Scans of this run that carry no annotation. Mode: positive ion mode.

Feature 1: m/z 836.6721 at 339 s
S 33-100%: 582.856; 836.663
M 8-33%: 190.944; 212.780; 245.224; 253.971; 257.054; 274.063; 276.037; 329.038; 329.117; 330.057; 331.066; 341.928; 375.200; 391.173; 414.937; 445.375; 455.954; 458.713; 472.965; 508.383; 524.261; 525.864; 528.617; 537.864; 582.330; 583.867; 613.680; 618.571; 636.952; 698.491; 710.748; 724.736; 729.064; 787.693

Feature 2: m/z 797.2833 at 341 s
S 33-100%: 129.984; 152.036; 160.079; 253.068; 274.063; 275.076; 294.083; 324.101; 334.119; 336.042; 337.098; 338.115; 350.113; 352.086; 393.104; 409.163; 410.117; 532.427; 536.808; 548.127; 555.205; 559.838; 694.221; 711.236; 712.229; 795.548; 797.271
M 8-33%: 234.041; 262.066; 322.080; 323.083; 327.044; 331.240; 529.139; 755.210; 755.278

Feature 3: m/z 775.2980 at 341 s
S 33-100%: 226.097; 270.087; 356.123
M 8-33%: 142.049; 156.050; 175.041; 186.088; 196.096; 200.102; 206.078; 216.076; 225.094; 227.099; 231.079; 232.078; 233.089; 242.092; 252.075; 269.101; 283.893; 301.025; 328.092; 329.090; 342.123; 351.082; 455.135; 497.892; 499.154; 503.316; 561.964; 592.842; 645.105; 676.951; 689.786; 692.832; 773.414

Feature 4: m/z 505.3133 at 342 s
S 33-100%: 93.071; 107.966; 119.073; 151.042; 160.081; 171.106; 177.068; 178.074; 185.055; 188.020; 188.922; 191.100; 199.160; 201.084; 203.077; 207.027; 208.050; 209.055; 213.940; 218.099; 218.917; 220.039; 234.058; 246.122; 260.075; 276.063; 294.209; 296.004; 309.114; 314.053; 317.214; 323.784; 329.974; 381.821; 448.251; 485.267

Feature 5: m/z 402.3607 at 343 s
S 33-100%: 283.263
M 8-33%: 70.950; 123.129; 127.055; 160.924; 163.110; 167.051; 171.051; 172.063; 172.909; 195.831; 200.085; 210.103; 215.845; 227.081; 232.051; 236.076; 240.090; 241.085; 250.074; 255.086; 280.062; 280.156; 281.063; 284.268; 305.044; 340.121; 348.328
W 0-8%: 128.101; 169.832; 209.045; 239.286; 242.058; 267.077; 275.868; 341.236

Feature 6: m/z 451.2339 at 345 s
S 33-100%: 451.234
M 8-33%: 130.077; 156.182; 163.148; 166.996; 193.122; 219.100; 228.957; 251.172; 331.222; 340.813; 352.213; 358.840; 362.040; 364.141; 372.049; 384.178; 410.840; 447.751; 449.239; 449.357
W 0-8%: 189.040; 447.667

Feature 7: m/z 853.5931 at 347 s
S 33-100%: 853.585
M 8-33%: 232.937; 243.932; 250.904; 282.011; 320.936; 322.839; 365.947; 381.110; 398.048; 408.169; 428.901; 430.052; 447.869; 448.075; 471.948; 475.309; 478.142; 504.888; 505.166; 513.967; 544.977; 553.246; 577.149; 641.081; 665.719; 680.923; 698.459; 720.955; 726.690; 755.124; 768.037; 795.588; 807.976; 808.031; 808.994

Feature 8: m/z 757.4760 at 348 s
S 33-100%: 757.470
M 8-33%: 158.800; 161.025; 200.102; 220.933; 226.952; 263.136; 271.155; 293.046; 296.090; 304.321; 309.096; 315.158; 348.238; 354.900; 407.161; 429.066; 431.709; 433.215; 439.226; 443.038; 448.957; 465.155; 467.105; 467.148; 496.796; 507.020; 512.786; 522.267; 580.453; 587.340; 687.420; 694.289; 746.655; 751.836
W 0-8%: 308.100

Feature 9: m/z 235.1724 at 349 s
S 33-100%: 135.085; 179.106; 235.171
M 8-33%: 47.990; 91.056; 95.052; 106.064; 107.050; 108.086; 116.060; 118.067; 118.926; 121.072; 122.073; 123.042; 123.085; 131.083; 133.105; 135.046; 145.070; 145.106; 149.094; 149.134; 150.112; 154.174; 163.077; 177.090; 179.207; 180.110; 191.141; 194.036; 203.111; 219.132
W 0-8%: 49.913; 109.103; 178.989

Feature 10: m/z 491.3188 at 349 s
S 33-100%: 160.074; 161.084; 192.047; 204.048; 206.059; 218.065; 248.076; 257.150; 258.153
M 8-33%: 102.984; 105.947; 146.878; 161.027; 175.099; 176.101; 179.002; 194.063; 203.957; 204.128; 205.059; 209.106; 220.077; 228.081; 246.041; 249.083; 264.148; 281.161; 290.089; 329.034; 348.019; 380.733; 407.186; 432.263; 434.270; 459.283; 489.349

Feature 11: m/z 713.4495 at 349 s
S 33-100%: 713.443
M 8-33%: 125.024; 139.073; 156.073; 161.138; 233.055; 260.120; 263.136; 264.821; 272.181; 287.165; 306.052; 307.147; 315.184; 324.121; 357.032; 358.048; 388.936; 391.192; 403.239; 411.243; 429.284; 429.363; 464.262; 465.158; 472.190; 480.976; 486.153; 495.997; 523.094; 563.546; 566.844; 569.263; 601.313; 606.552; 711.320

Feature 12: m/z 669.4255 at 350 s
S 33-100%: 669.420
M 8-33%: 159.116; 196.964; 225.049; 230.111; 231.103; 249.069; 252.122; 269.012; 313.196; 347.162; 358.143; 378.259; 394.209; 419.216; 460.308; 475.227; 478.051; 512.254; 522.953; 565.229; 607.473; 630.333
W 0-8%: 209.021; 230.078; 263.938; 306.132; 359.074; 384.158; 386.264; 419.033; 419.253; 433.252; 557.297; 597.324; 667.435

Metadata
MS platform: maXis
Study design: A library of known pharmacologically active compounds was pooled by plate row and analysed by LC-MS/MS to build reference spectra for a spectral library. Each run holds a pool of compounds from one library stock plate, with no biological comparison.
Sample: extract: methanol; dose: 10 µM; run type: standard
Title: NIH Pharmacologically Active Library
MassIVE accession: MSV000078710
